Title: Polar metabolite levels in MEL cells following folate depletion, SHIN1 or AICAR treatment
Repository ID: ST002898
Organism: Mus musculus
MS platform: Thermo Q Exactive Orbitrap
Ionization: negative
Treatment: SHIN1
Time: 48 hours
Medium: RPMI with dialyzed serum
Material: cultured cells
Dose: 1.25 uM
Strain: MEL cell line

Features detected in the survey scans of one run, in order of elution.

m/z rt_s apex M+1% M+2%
334.046 621 2.9e5 - -
379.031 621 2.3e5 - -
427.053 621 2.1e5 - -
236.041 621 1.5e5 - -
294.993 621 1.4e5 - -
90.971 621 1.3e5 - -
248.040 621 1.2e5 - -
229.046 621 1.0e5 - -
171.041 621 8.1e4 - -
124.040 621 7.9e4 - -
313.004 621 7.2e4 - -
265.020 621 6.3e4 - -
401.057 623 6.1e5 14 -
409.042 623 5.8e5 17 -
291.083 623 4.1e5 - -
143.035 623 4.0e5 - -
419.067 623 2.1e5 - -
408.047 623 1.7e5 - -
157.014 623 1.7e5 - -
367.052 623 1.4e5 - -
83.014 623 1.3e5 - -
390.036 623 1.2e5 - -
397.043 623 1.0e5 - -
214.035 623 9.5e4 - -
94.993 623 7.9e4 - -
353.036 623 6.8e4 - -
260.088 623 6.3e4 - -
115.040 623 6.3e4 - -
230.030 623 6.3e4 - -
99.009 626 8.5e5 - -
111.008 626 8.4e5 5 -
101.024 626 8.3e5 4 -
383.046 626 7.5e5 14 -
100.985 626 4.8e5 - -
275.040 626 3.9e5 11 -
85.029 626 3.5e5 - -
371.046 626 3.4e5 - -
245.030 626 2.4e5 - -
152.980 626 1.6e5 - -
337.041 626 1.6e5 - -
182.993 626 1.5e5 - -
390.981 626 1.5e5 - -
372.970 626 1.3e5 - -
218.030 626 1.2e5 - -
389.057 626 1.1e5 - -
135.971 626 1.0e5 - -
342.047 626 9.4e4 - -
116.959 626 8.3e4 - -
146.017 626 6.8e4 - -
277.020 626 6.2e4 - -
247.030 628 6.6e5 - -
341.072 628 5.7e5 - -
407.027 628 5.4e5 14 -
172.958 628 3.9e5 - -
239.016 628 3.5e5 - -
425.038 628 3.0e5 - -
330.046 628 2.7e5 14 -
153.030 628 2.5e5 - -
116.983 628 2.2e5 - -
229.083 628 1.9e5 - -
350.072 628 1.6e5 - -
204.999 628 1.6e5 - -
406.031 628 1.3e5 - -
198.954 628 1.2e5 - -
247.045 628 1.2e5 - -
424.041 628 8.7e4 - -
260.041 630 3.9e5 - -
295.030 630 2.3e5 - -
399.041 630 1.3e5 - -
382.550 630 1.3e5 - -
258.025 630 1.1e5 - -
310.988 630 1.0e5 - -
186.012 630 9.1e4 - -
394.062 630 8.4e4 - -
410.563 630 8.3e4 - -
258.920 630 8.0e4 - -
432.558 630 7.9e4 - -
453.112 630 7.0e4 - -
351.037 633 8.8e5 11 -
302.051 633 3.3e5 14 -
423.022 633 2.8e5 - -
409.053 633 2.3e5 21 -
276.072 633 2.2e5 - -
350.041 633 2.2e5 - -
325.077 633 1.8e5 - -
415.036 633 1.5e5 - -
358.041 633 1.4e5 - -
232.924 633 8.6e4 - -
422.026 633 7.7e4 - -
866.128 633 6.9e4 - -
205.035 633 6.7e4 - -
369.031 635 2.4e5 - -
167.997 635 1.9e5 - -
188.020 635 1.7e5 - -
245.971 635 1.5e5 - -
332.062 635 1.3e5 - -
232.046 635 1.2e5 - -
364.020 635 1.1e5 - -
154.947 635 1.0e5 - -
312.093 635 8.9e4 - -
402.068 635 7.6e4 - -
307.030 635 7.4e4 - -
342.076 635 7.2e4 - -
215.019 635 6.8e4 - -
144.975 635 6.3e4 - -
377.016 637 8.9e5 14 -
365.017 637 8.0e5 10 -
395.027 637 6.3e5 15 -
322.030 637 5.6e5 - -
95.980 637 3.6e5 - -
376.020 637 2.3e5 - -
249.042 637 2.0e5 - -
358.955 637 1.8e5 - -
394.031 637 1.6e5 - -
242.030 637 1.6e5 - -
201.051 637 1.4e5 - -
184.025 637 1.3e5 - -
194.997 637 1.3e5 - -
385.025 637 1.1e5 - -
335.006 637 1.1e5 - -
140.012 637 9.5e4 - -
219.062 637 8.4e4 - -
350.053 640 1.4e5 - -
228.051 640 1.1e5 - -
347.006 640 8.4e4 - -
113.035 640 7.7e4 - -
371.017 642 3.4e5 - -
203.000 642 2.1e5 - -
422.038 642 1.8e5 - -
327.027 642 1.8e5 - -
236.041 642 1.7e5 - -
522.053 642 1.3e5 - -
406.024 642 1.2e5 - -
335.072 642 9.3e4 - -
139.003 642 9.1e4 - -
536.069 642 8.6e4 - -
266.088 642 6.8e4 - -
202.004 642 6.1e4 - -
259.022 644 8.7e5 - -
391.031 644 7.9e5 - -
384.042 644 5.3e5 - -
134.045 644 5.2e5 - -
280.977 644 4.7e5 - -
141.030 644 4.5e5 - -
131.015 644 2.1e5 - -
437.034 644 1.9e5 - -
376.985 644 1.7e5 - -
198.973 644 1.3e5 - -
363.183 644 8.9e4 - -
511.070 644 7.9e4 - -
87.998 644 7.1e4 - -
519.056 645 9.4e4 - -
291.016 646 8.8e5 8 -
88.988 646 4.9e5 - -
247.026 646 4.8e5 - -
474.948 646 4.7e5 - -
219.031 646 4.5e5 - -
274.980 646 3.8e5 - -
105.014 646 3.4e5 - -
556.973 646 3.3e5 - -
476.937 646 3.0e5 - -
292.067 646 2.8e5 - -
290.019 646 2.6e5 - -
104.990 646 2.4e5 - -
316.936 646 2.4e5 - -
72.993 646 2.2e5 - -
105.009 646 2.2e5 - -
96.977 646 2.1e5 - -
250.972 646 2.0e5 - -
348.038 646 1.8e5 - -
360.944 646 1.8e5 - -
90.752 646 1.7e5 - -
105.013 646 1.7e5 - -
279.981 646 1.5e5 - -
228.012 646 1.5e5 - -
221.060 646 1.5e5 - -
304.007 646 1.4e5 - -
246.030 646 1.4e5 - -
208.993 646 1.1e5 - -
392.972 646 7.5e4 - -
123.020 646 6.4e4 - -
78.959 649 5.0e5 - -
105.024 649 3.8e5 - -
275.021 649 2.9e5 - -
296.962 649 2.8e5 - -
480.982 649 2.6e5 - -
174.947 649 2.2e5 - -
194.946 649 1.9e5 - -
502.950 649 1.4e5 43 -
224.978 649 1.2e5 - -
144.030 649 1.1e5 - -
474.974 649 1.1e5 - -
176.936 649 1.1e5 - -
394.940 649 9.2e4 - -
105.006 649 7.0e4 - -
105.023 651 8.8e5 - -
337.082 651 5.4e5 - -
365.053 651 2.4e5 - -
193.035 651 2.2e5 - -
580.060 651 1.9e5 - -
105.026 651 1.7e5 - -
350.073 651 1.4e5 - -
319.049 651 8.0e4 - -
504.043 651 6.2e4 12 -
507.043 652 3.9e5 16 -
506.045 652 1.0e5 - -
349.022 653 7.6e5 - -
161.045 653 3.0e5 - -
321.046 656 9.6e5 - -
426.981 656 6.6e5 - -
407.007 656 6.3e5 - -
146.009 656 4.6e5 - -
96.977 656 2.8e5 - -
244.046 656 1.5e5 - -
289.033 658 2.7e5 - -
228.028 658 1.8e5 - -
504.958 658 1.2e5 - -
379.032 660 4.9e5 - -
118.014 660 3.0e5 - -
310.988 660 2.9e5 - -
203.067 660 1.5e5 - -
135.039 662 8.8e5 - -
103.003 662 8.8e5 - -
135.041 662 7.8e5 - -
385.026 662 4.4e5 - -
535.970 662 3.3e5 - -
86.001 665 5.8e5 - -
74.001 665 3.4e5 - -
515.053 665 1.9e5 - -
91.720 665 1.4e5 - -
264.473 667 9.7e5 - -
135.070 667 7.6e5 - -
228.984 667 7.5e5 - -
437.005 667 7.2e5 - -
307.047 667 6.0e5 - -
145.014 667 5.3e5 - -
71.014 667 4.5e5 - -
105.757 667 3.5e5 - -
392.903 667 3.2e5 - -
207.093 667 1.9e5 - -
81.777 667 1.2e5 - -
282.019 669 7.5e5 - -
374.036 669 7.2e5 - -
516.972 669 5.4e5 8 -
279.052 669 5.2e5 - -
439.985 669 4.6e5 - -
74.025 669 4.2e5 - -
161.045 669 1.9e5 - -
244.961 669 1.7e5 - -
402.994 671 7.7e5 - -
189.051 671 4.2e5 - -
211.001 671 3.3e5 - -
135.014 671 2.2e5 - -
198.002 671 2.1e5 - -
131.035 671 1.9e5 - -
517.473 671 1.3e5 - -
391.031 674 2.7e5 - -
88.040 674 2.4e5 - -
516.999 674 2.1e5 4 -
479.108 674 1.7e5 - -
334.041 676 2.9e5 - -
175.036 676 2.7e5 - -
130.051 676 1.8e5 - -
338.072 676 1.7e5 - -
318.046 676 1.3e5 - -
378.036 676 1.2e5 - -
332.062 676 1.0e5 - -
426.031 678 6.3e5 - -
135.072 678 5.2e5 - -
422.984 678 3.9e5 - -
306.046 678 3.0e5 - -
309.506 678 2.9e5 - -
306.076 678 2.5e5 - -
96.977 678 2.4e5 - -
321.027 678 1.9e5 - -
111.008 678 9.5e4 - -
129.039 678 9.2e4 - -
500.998 678 6.7e4 - -
76.970 681 4.6e5 - -
742.070 681 3.7e5 - -
507.103 681 1.8e5 35 -
121.040 681 1.6e5 - -
423.046 683 8.4e5 - -
157.011 683 8.3e5 - -
350.041 683 7.0e5 - -
467.044 683 4.6e5 - -
310.988 683 4.6e5 - -
352.041 683 3.3e5 - -
304.996 683 8.1e4 - -
373.100 685 9.6e5 18 -
459.000 685 2.6e5 - -
135.041 685 1.9e5 - -
667.023 685 1.6e5 - -
633.103 685 1.3e5 - -
309.992 685 1.1e5 - -
98.025 685 1.1e5 - -
303.083 685 1.0e5 - -
187.024 685 9.4e4 - -
125.024 685 9.4e4 - -
113.035 685 7.6e4 - -
400.993 687 5.3e5 - -
113.024 687 2.7e5 - -
429.087 687 1.8e5 - -
243.014 687 1.8e5 - -
255.232 687 1.6e5 - -
414.989 687 1.5e5 - -
380.015 687 1.4e5 - -
399.996 687 1.1e5 - -
206.967 687 1.1e5 - -
161.045 687 1.1e5 - -
142.051 687 7.6e4 - -
206.030 690 2.3e5 - -
114.056 690 1.9e5 - -
365.033 690 1.3e5 - -
125.035 690 1.2e5 - -
98.967 690 8.7e4 - -
446.954 690 8.5e4 - -
185.020 690 8.3e4 - -
245.993 692 5.7e5 - -
368.976 692 4.4e5 - -
170.009 692 2.6e5 - -
402.011 692 2.0e5 - -
140.980 692 1.3e5 - -
101.005 692 1.1e5 - -
157.123 692 1.1e5 - -
219.031 692 9.3e4 - -
263.021 694 8.6e5 - -
356.387 694 2.4e5 - -
262.025 694 2.4e5 - -
149.009 694 2.3e5 - -
154.998 694 1.8e5 - -
550.097 694 9.3e4 - -
235.045 694 9.3e4 - -
112.040 694 9.2e4 - -
299.052 694 8.9e4 - -
201.003 694 7.4e4 - -
102.056 694 7.3e4 - -
535.083 697 9.1e5 34 -
239.003 697 4.1e5 - -
135.072 697 1.6e5 - -
289.067 697 1.4e5 - -
744.086 697 1.4e5 - -
371.538 697 1.4e5 - -
261.072 697 1.2e5 - -
435.082 697 1.2e5 - -
392.077 697 8.0e4 - -
127.999 697 6.9e4 - -
364.021 697 6.4e4 - -
359.073 699 2.8e5 - -
365.017 699 1.9e5 - -
219.014 699 1.2e5 - -
243.062 699 9.4e4 - -
135.971 699 6.4e4 - -
395.027 701 4.8e5 11 -
236.041 701 3.8e5 - -
452.048 701 2.5e5 - -
643.118 701 2.3e5 29 -
288.083 701 1.4e5 - -
394.031 701 1.2e5 - -
179.019 701 1.1e5 - -
544.078 701 6.6e4 - -
281.248 701 6.4e4 - -
330.046 704 5.1e5 17 -
164.056 704 2.7e5 - -
168.981 704 2.7e5 - -
321.054 704 2.3e5 - -
388.965 704 1.5e5 - -
183.004 704 1.4e5 - -
404.027 704 1.3e5 - -
168.529 704 9.3e4 - -
174.988 704 8.5e4 - -
213.999 704 6.6e4 - -
288.036 704 6.6e4 - -
425.038 706 5.9e5 13 -
205.035 706 5.0e5 - -
552.064 706 4.0e5 16 -
297.036 706 2.9e5 - -
348.057 706 2.9e5 - -
187.024 706 2.7e5 - -
144.030 706 2.5e5 - -
424.041 706 1.4e5 - -
407.027 706 1.2e5 - -
123.056 706 1.2e5 - -
379.063 706 1.1e5 - -
551.067 706 1.1e5 - -
160.025 706 1.1e5 - -
143.035 706 9.6e4 - -
420.023 706 8.1e4 - -
111.056 706 6.8e4 - -
170.993 706 6.5e4 - -
221.030 706 6.4e4 - -
304.995 708 8.4e5 11 -
337.041 708 7.8e5 13 -
78.959 708 5.6e5 - -
267.035 708 4.0e5 10 -
188.020 708 3.6e5 - -
279.035 708 3.2e5 - -
378.012 708 3.1e5 - -
303.999 708 2.1e5 - -
142.014 708 1.8e5 - -
